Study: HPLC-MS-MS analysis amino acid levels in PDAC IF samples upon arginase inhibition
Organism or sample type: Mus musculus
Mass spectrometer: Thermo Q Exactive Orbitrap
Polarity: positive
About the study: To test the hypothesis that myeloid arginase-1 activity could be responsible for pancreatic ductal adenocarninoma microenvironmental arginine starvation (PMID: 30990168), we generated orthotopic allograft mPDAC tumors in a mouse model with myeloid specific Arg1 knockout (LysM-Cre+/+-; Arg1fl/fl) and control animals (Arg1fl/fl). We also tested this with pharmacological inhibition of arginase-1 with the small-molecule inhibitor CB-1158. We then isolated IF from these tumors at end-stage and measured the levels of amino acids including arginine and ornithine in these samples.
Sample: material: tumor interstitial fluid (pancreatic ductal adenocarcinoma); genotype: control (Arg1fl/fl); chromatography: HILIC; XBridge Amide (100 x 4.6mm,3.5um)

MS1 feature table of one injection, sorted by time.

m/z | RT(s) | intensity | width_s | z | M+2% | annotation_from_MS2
158.1537 | 423 | 2.4e6 | 5 | 1 | - |
232.1540 | 431 | 2.6e7 | 13 | 1 | 1 | C11H22NO4+
83.0603 | 432 | 5.1e6 | 22 | - | - |
171.1490 | 432 | 8.8e5 | 50 | - | - |
137.0457 | 433 | 5.7e7 | 7 | 1 | - |
269.0877 | 433 | 3.1e7 | 7 | 1 | 1 |
327.1405 | 433 | 2.2e7 | 7 | 1 | 1 |
160.1330 | 433 | 7.7e6 | 7 | 1 | - |
199.1803 | 433 | 6.3e6 | 10 | 1 | - |
473.1770 | 433 | 2.2e6 | 7 | 1 | - |
276.1801 | 433 | 1.4e6 | 7 | 1 | - |
291.0696 | 435 | 3.4e6 | 8 | 1 | - |
247.1663 | 435 | 1.1e6 | 32 | - | - |
176.1132 | 436 | 1.3e8 | 6 | - | - |
166.0860 | 436 | 1.2e8 | 6 | 1 | - |
205.0969 | 436 | 5.3e7 | 8 | 1 | - | Tryptophan, C11H12N2O2 [M+H]+
185.1646 | 436 | 3.2e7 | 17 | 1 | - |
307.0434 | 436 | 1.8e7 | 10 | 1 | 7 |
188.0703 | 436 | 1.6e7 | 8 | 1 | - |
92.1101 | 436 | 1.6e6 | 4 | - | - |
129.1046 | 438 | 2.0e7 | 8 | - | - |
120.0807 | 438 | 1.7e7 | 8 | 1 | - |
175.1100 | 438 | 9.7e6 | 8 | - | - |
220.1177 | 438 | 6.4e6 | 10 | 1 | - |
121.0841 | 438 | 1.8e6 | 8 | - | - |
128.1012 | 438 | 1.4e6 | 8 | - | - |
83.0603 | 439 | 5.4e6 | 17 | - | - |
64.0159 | 439 | 2.2e6 | 10 | - | - |
258.0736 | 439 | 1.5e6 | 7 | 1 | 6 |
242.0996 | 439 | 1.2e6 | 10 | - | - |
176.1051 | 439 | 9.2e5 | 8 | - | - |
173.1283 | 440 | 1.7e6 | 13 | 1 | - |
132.1018 | 442 | 2.7e8 | 18 | 1 | - |
133.1051 | 442 | 1.8e7 | 18 | 1 | - |
86.0964 | 442 | 1.6e7 | 10 | 1 | - |
138.1157 | 442 | 6.1e6 | 21 | - | - |
201.0520 | 442 | 3.1e6 | 10 | 1 | - |
374.1930 | 442 | 2.3e6 | 11 | 1 | - |
381.2103 | 442 | 9.4e5 | 17 | - | - |
139.1132 | 442 | 9.1e5 | 18 | - | - |
139.1143 | 442 | 8.9e5 | 21 | - | - |
281.0547 | 445 | 4.0e6 | 14 | 1 | 8 |
303.0365 | 445 | 1.1e6 | 21 | 1 | 7 |
135.0027 | 445 | 9.5e5 | 28 | - | - |
243.0989 | 446 | 2.2e7 | 17 | 1 | 1 |
265.0809 | 446 | 4.3e6 | 18 | - | - |
202.1184 | 446 | 2.1e6 | 10 | 1 | - |
273.0480 | 446 | 1.0e6 | 13 | - | - |
218.1384 | 447 | 5.6e7 | 10 | 1 | 1 |
79.9897 | 447 | 1.6e6 | 17 | - | - |
122.0810 | 447 | 1.1e6 | 48 | - | - |
282.0483 | 449 | 1.4e6 | 11 | 1 | 7 |
139.1246 | 449 | 9.4e5 | 21 | - | - |
92.1102 | 450 | 8.1e6 | 21 | - | - |
244.0925 | 450 | 2.9e6 | 10 | 1 | - |
112.0505 | 450 | 1.1e6 | 10 | - | - |
232.1541 | 452 | 1.6e6 | 6 | - | - | CAR 4:0, C11H21NO4 [M+H]+
269.0877 | 452 | 1.1e6 | 6 | - | - |
139.1189 | 453 | 1.4e8 | 22 | - | - |
118.0860 | 453 | 6.5e6 | 6 | - | - |
146.1650 | 453 | 4.9e6 | 22 | 1 | - |
134.1174 | 454 | 2.3e6 | 11 | 1 | - |
130.0862 | 454 | 1.7e6 | 13 | 1 | - |
112.8956 | 454 | 1.2e6 | 38 | - | - |
96.9217 | 454 | 1.1e6 | 37 | - | - |
79.9896 | 456 | 2.2e6 | 8 | - | - |
307.1217 | 456 | 1.2e6 | 13 | 1 | 4 |
203.2228 | 457 | 4.3e6 | 17 | 1 | - |
262.1646 | 457 | 3.1e6 | 10 | 1 | - |
105.0422 | 457 | 1.9e6 | 43 | 1 | - |
181.0282 | 459 | 5.7e6 | 29 | 1 | - |
64.0159 | 459 | 3.5e6 | 30 | 1 | - |
81.0447 | 459 | 1.4e6 | 53 | - | - |
109.0632 | 459 | 1.3e6 | 6 | - | - |
284.0984 | 459 | 1.3e6 | 10 | 1 | - |
200.0227 | 459 | 1.2e6 | 30 | 1 | - |
158.1172 | 459 | 1.1e6 | 10 | 1 | - |
216.0096 | 459 | 1.0e6 | 9 | - | - |
104.9922 | 459 | 1.0e6 | 21 | - | - |
156.0718 | 460 | 7.8e7 | 11 | - | - |
150.0582 | 460 | 6.2e7 | 11 | 1 | 4 | Methionine, C5H11NO2S [M+H]+
138.0484 | 460 | 7.8e6 | 11 | - | - |
133.0316 | 460 | 7.1e6 | 11 | 1 | 5 |
83.0603 | 460 | 5.5e6 | 23 | - | - |
155.0686 | 460 | 3.5e6 | 11 | - | - |
158.0676 | 460 | 3.4e6 | 10 | - | - |
176.1391 | 462 | 6.7e7 | 13 | 1 | - |
257.1468 | 462 | 1.0e7 | 9 | 1 | - |
162.0758 | 462 | 2.2e6 | 11 | 1 | - |
104.0527 | 462 | 9.5e5 | 11 | - | - |
273.1207 | 463 | 5.2e6 | 10 | 1 | 7 |
118.0861 | 464 | 4.8e8 | 13 | 1 | - |
119.0894 | 464 | 2.4e7 | 11 | 1 | 1 |
235.1649 | 464 | 1.8e7 | 7 | 1 | 1 |
156.0420 | 466 | 5.9e7 | 11 | 1 | 7 |
140.0680 | 466 | 4.4e7 | 11 | 1 | - |
104.1069 | 466 | 2.8e7 | 4 | - | - |
144.1017 | 466 | 4.1e6 | 11 | 1 | - |
122.0972 | 466 | 9.8e5 | 20 | - | - |
321.2013 | 467 | 3.6e6 | 8 | 1 | - |
